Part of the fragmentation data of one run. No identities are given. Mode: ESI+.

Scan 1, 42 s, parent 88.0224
Ion m/z	Rel. Int.
77.9358	100
81.9987	66
86.0060	83

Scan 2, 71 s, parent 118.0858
Ion m/z	Rel. Int.
91.0513	10
118.0836	100

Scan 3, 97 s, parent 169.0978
Ion m/z	Rel. Int.
88.9754	11
97.0781	8
98.0602	8
101.9862	6
109.0613	16
110.0807	14
127.9814	11
139.9804	12
140.0745	7
141.0777	10
141.1006	9
145.0586	14
150.0916	10
151.0392	8
162.0224	8
169.0966	100

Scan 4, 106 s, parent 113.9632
Ion m/z	Rel. Int.
90.0006	11
90.9472	65
99.0249	11
108.9596	31
113.9636	100

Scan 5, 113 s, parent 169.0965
Ion m/z	Rel. Int.
84.9631	25
98.0584	15
130.0587	20
134.9362	17
141.9703	10
169.0979	100

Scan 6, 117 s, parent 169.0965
Ion m/z	Rel. Int.
83.0204	11
84.9504	7
108.9509	6
109.0521	10
125.0710	9
126.0891	6
140.1237	8
144.9794	5
144.9986	5
147.9455	5
147.9748	6
150.1109	7
151.0890	8
154.0618	16
157.0722	7
169.0963	100

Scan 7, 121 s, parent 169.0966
Ion m/z	Rel. Int.
84.9600	11
85.9608	7
86.0596	7
99.0543	5
109.0764	12
112.1111	9
115.0093	8
116.0030	8
122.0567	9
123.0843	8
125.0896	7
130.0058	7
140.0951	11
140.1220	10
140.9532	7
147.9456	11
151.0839	8
169.0963	100

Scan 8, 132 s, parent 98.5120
Ion m/z	Rel. Int.
78.0005	32
87.0035	100
88.0200	12
92.0040	12
95.0087	9
96.0088	100
96.1321	5

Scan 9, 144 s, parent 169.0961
Ion m/z	Rel. Int.
81.0731	18
84.9597	9
106.0219	16
109.0592	11
111.0456	11
113.1026	6
121.9681	11
123.0792	7
125.0329	8
125.0968	9
129.1008	7
140.1250	13
154.0182	11
164.0506	11
165.0682	13
169.0964	100

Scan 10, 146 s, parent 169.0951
Ion m/z	Rel. Int.
109.0653	28
110.0701	12
113.1020	11
123.1146	5
129.9364	13
151.0856	9
159.0087	12
166.0727	13
169.0956	100

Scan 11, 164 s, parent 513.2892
Ion m/z	Rel. Int.
84.0431	9
120.0786	19
121.0877	6
126.0559	23
148.0616	12
167.1152	7
171.1486	46
181.1044	8
195.1230	4
197.0109	5
199.1456	18
200.1458	6
217.1338	13
230.1173	4
233.1629	4
245.1146	100
246.1172	13
267.0069	5
270.1430	7
278.1574	4
292.1717	7
318.1763	8
342.1750	7
455.2698	15
456.2113	5
456.2667	7
472.2919	8
486.2801	5

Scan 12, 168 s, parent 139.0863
Ion m/z	Rel. Int.
82.0243	7
108.0650	4
109.0745	22
110.0661	8
111.0541	5
121.0751	37
139.0841	100

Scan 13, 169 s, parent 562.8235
Ion m/z	Rel. Int.
118.0841	23
120.0795	37
140.9003	12
167.1251	19
171.1469	100
172.1520	15
199.1084	60
199.1457	36
200.1093	14
217.1310	26
227.1041	81
229.1181	21
233.1541	13
245.1289	51
292.1659	31
318.1845	19
340.6955	30
342.1747	35
343.1530	12
344.1815	99
345.1754	32
391.2310	23
391.7192	17
405.2111	52
455.2651	18
456.2666	17
472.2959	20
486.2859	13

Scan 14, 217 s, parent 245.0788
Ion m/z	Rel. Int.
92.0569	7
98.0599	19
119.9040	5
120.0789	19
121.0862	5
124.0908	13
143.9999	7
148.0747	6
153.0681	6
154.0645	5
162.0047	7
185.1260	5
204.0186	5
211.1433	5
225.0280	5
226.9153	5
232.0249	7
245.0795	100

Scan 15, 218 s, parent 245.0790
Ion m/z	Rel. Int.
98.0597	9
120.0794	9
147.9858	4
154.0697	4
172.0274	4
175.1040	5
179.0583	4
185.0220	5
187.0290	4
198.1365	4
206.9789	4
214.0340	5
222.9970	3
224.0725	2
226.1898	4
245.0820	100

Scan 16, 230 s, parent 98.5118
Ion m/z	Rel. Int.
87.0039	30
96.0087	100

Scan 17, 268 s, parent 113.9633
Ion m/z	Rel. Int.
90.0145	31
90.9478	75
99.0088	40
101.0514	38
108.9546	16
111.0400	21
113.9635	100

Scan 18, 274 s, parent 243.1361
Ion m/z	Rel. Int.
106.9689	8
120.0889	13
154.0806	9
180.9786	15
191.9298	9
196.9980	5
197.1269	10
199.1008	9
202.1284	8
216.9751	8
243.1327	100

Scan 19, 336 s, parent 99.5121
Ion m/z	Rel. Int.
87.0089	18
96.0103	14
97.0091	100
97.0937	18

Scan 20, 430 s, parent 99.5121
Ion m/z	Rel. Int.
88.0039	26
92.9364	8
97.0092	100
98.0064	8

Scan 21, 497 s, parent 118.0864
Ion m/z	Rel. Int.
116.9744	8
118.0879	100

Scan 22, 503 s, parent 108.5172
Ion m/z	Rel. Int.
99.5105	52
108.5164	100

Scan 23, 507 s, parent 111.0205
Ion m/z	Rel. Int.
88.0035	29
89.0017	6
93.0441	6
97.0090	100
98.0059	13
106.0150	66
107.0108	11
108.8712	3

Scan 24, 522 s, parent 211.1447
Ion m/z	Rel. Int.
86.0975	13
102.0712	9
109.0817	10
109.0998	9
113.0722	8
114.0877	8
119.0703	13
125.0508	11
131.0610	11
150.0639	16
151.0851	19
169.0822	18
203.1124	5
211.1411	100

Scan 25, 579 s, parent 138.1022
Ion m/z	Rel. Int.
119.9457	6
138.1022	100

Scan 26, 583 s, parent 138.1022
Ion m/z	Rel. Int.
123.0655	7
138.1028	100

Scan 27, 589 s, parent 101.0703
Ion m/z	Rel. Int.
99.0885	4
101.0710	100

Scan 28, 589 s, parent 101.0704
Ion m/z	Rel. Int.
100.0533	7
100.9115	4
101.0711	100

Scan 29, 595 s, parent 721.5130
Ion m/z	Rel. Int.
80.9465	2
117.0908	3
158.9613	3
184.8904	2
215.1467	2
216.0927	3
226.9511	3
251.0471	4
263.9935	2
327.0779	9
363.1882	3
383.1382	3
439.2068	5
439.2388	4
495.2733	6
496.2702	7
551.3340	3
552.3297	3
607.3664	3
607.3909	3
612.4253	3
663.4585	11
664.4617	3
685.2904	5
685.4386	100
685.7175	2
686.4490	16
719.9927	4

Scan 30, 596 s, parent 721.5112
Ion m/z	Rel. Int.
81.0289	4
87.0929	3
90.9829	4
171.0244	5
194.0681	3
200.9504	3
215.0835	3
226.9546	4
233.1552	3
251.0444	5
252.8723	4
294.9335	4
307.1431	4
326.8786	5
327.0752	8
351.2207	3
383.1379	4
438.2889	5
439.1567	3
495.2591	11
496.2794	8
607.3897	8
663.4532	12
664.4742	10
685.4361	100
686.3173	4
686.4304	12
719.4935	4

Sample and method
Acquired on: maXis 4G
Run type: blank
Study: AMG Bloom Attack
Keywords: bacteria, cultures, bloom
MassIVE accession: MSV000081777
